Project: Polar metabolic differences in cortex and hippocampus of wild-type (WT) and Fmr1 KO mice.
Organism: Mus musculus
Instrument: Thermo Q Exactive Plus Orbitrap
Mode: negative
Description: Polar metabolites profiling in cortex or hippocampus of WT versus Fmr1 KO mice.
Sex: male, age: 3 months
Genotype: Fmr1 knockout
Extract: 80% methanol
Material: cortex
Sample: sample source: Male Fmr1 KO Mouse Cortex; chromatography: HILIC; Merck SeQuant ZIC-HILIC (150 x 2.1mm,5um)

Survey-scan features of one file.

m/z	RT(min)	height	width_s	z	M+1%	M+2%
94.979	0.16	1.4e6	29	-	-	-
83.024	0.21	4.6e5	15	-	-	-
106.040	0.23	1.6e6	16	-	-	-
102.055	0.40	6.0e5	20	-	-	-
83.024	0.42	5.6e5	7	-	-	-
107.035	0.45	9.5e5	12	1	4	-
132.056	0.45	5.3e5	10	1	8	-
89.023	0.50	1.5e6	6	-	-	-
93.033	0.57	1.3e6	73	-	-	-
106.040	0.62	2.0e6	9	-	-	-
89.023	0.72	1.5e6	9	-	-	-
94.979	0.72	1.4e6	42	-	-	-
102.055	0.72	6.4e5	6	-	-	-
76.969	0.72	5.0e5	9	-	-	-
89.023	0.94	1.4e6	13	-	-	-
107.035	0.99	4.5e5	9	1	5	-
106.040	1.01	1.5e6	13	-	-	-
102.055	1.03	5.4e5	13	-	-	-
107.035	1.03	5.3e5	7	1	4	-
76.969	1.03	5.0e5	23	-	-	-
89.023	1.16	1.5e6	10	-	-	-
102.055	1.16	6.0e5	10	-	-	-
107.035	1.18	5.0e5	6	-	-	-
132.056	1.23	3.9e5	7	-	-	-
166.053	1.25	9.2e5	45	-	-	-
106.040	1.37	3.1e6	4	1	5	-
107.035	1.37	1.1e6	7	-	-	-
83.024	1.37	6.2e5	18	-	-	-
109.039	1.37	5.5e5	18	-	-	-
145.051	1.37	5.1e5	9	1	6	-
834.531	1.42	4.2e6	12	1	54	17
806.547	1.42	6.6e5	13	1	48	19
857.520	1.42	5.1e5	15	1	51	15
822.543	1.42	3.6e5	15	1	50	16
416.761	1.43	1.3e6	10	2	54	-
885.552	1.45	2.4e6	16	1	51	15
788.547	1.45	6.1e5	12	1	48	37
76.969	1.45	4.5e5	17	-	-	-
883.536	1.45	4.0e5	10	1	48	-
89.023	1.47	1.4e6	16	-	-	-
102.055	1.47	5.0e5	17	-	-	-
888.625	1.47	4.3e5	15	1	58	-
374.245	1.50	1.2e6	13	1	22	4
771.932	1.52	2.8e6	12	2	81	-
938.485	1.52	8.3e5	12	2	86	-
734.914	1.52	6.0e5	12	2	77	-
770.925	1.52	4.0e5	12	2	90	-
93.033	1.54	1.3e6	19	-	-	-
283.264	1.57	5.2e6	29	1	19	2
265.148	1.60	3.9e6	16	1	13	-
917.480	1.62	7.3e7	13	2	91	-
916.473	1.62	6.7e6	12	2	100	-
931.495	1.62	4.6e6	13	2	98	-
101.944	1.62	3.8e6	12	-	-	-
102.000	1.62	3.4e6	12	-	-	-
102.055	1.62	1.8e6	7	-	-	-
101.942	1.62	1.2e6	12	-	-	-
903.464	1.62	1.1e6	12	2	96	-
311.169	1.62	1.0e6	25	-	-	-
102.111	1.62	7.8e5	10	-	-	-
107.035	1.62	6.6e5	7	-	-	-
297.153	1.62	5.1e5	20	1	21	-
930.486	1.62	5.0e5	12	2	80	-
83.024	1.62	4.1e5	9	-	-	-
255.233	1.64	8.9e6	27	1	18	-
611.317	1.64	1.2e6	10	3	96	-
303.233	1.64	4.5e5	16	-	-	-
600.324	1.67	7.4e5	23	1	21	4
227.201	1.69	6.5e5	22	-	-	-
599.321	1.71	2.4e6	23	-	-	-
199.170	1.71	1.8e6	13	1	13	-
102.056	1.71	1.3e6	7	-	-	-
101.998	1.71	1.1e6	13	-	-	-
568.268	1.71	4.7e5	24	-	-	-
597.305	1.71	3.8e5	21	1	29	-
619.289	1.72	2.4e6	21	1	32	-
571.289	1.74	9.7e5	26	1	29	-
89.023	1.78	1.5e6	32	-	-	-
351.218	1.78	7.0e5	12	1	22	-
171.138	1.78	7.0e5	13	1	11	-
333.207	1.81	3.8e5	12	-	-	-
722.353	1.83	2.3e6	17	3	103	-
731.697	1.83	4.8e5	16	3	124	-
157.122	1.86	9.4e6	10	1	10	-
556.326	1.86	4.4e5	22	1	28	-
76.969	1.86	4.1e5	14	-	-	-
249.113	1.86	3.7e5	9	1	18	-
406.148	1.86	3.6e5	10	1	17	9
143.107	1.93	1.1e6	7	1	9	-
101.944	1.95	5.8e5	7	-	-	-
242.176	1.98	6.3e5	8	1	17	-
112.050	2.00	1.1e6	13	-	-	-
514.285	2.01	5.3e5	9	1	30	-
708.350	2.03	5.6e7	7	3	104	-
707.678	2.03	4.4e6	6	3	113	-
78.707	2.03	3.0e6	4	-	-	-
78.706	2.03	8.4e5	6	-	-	-
632.048	2.03	6.5e5	4	1	10	-
631.797	2.03	5.1e5	4	2	86	-
129.091	2.03	4.8e5	9	-	-	-
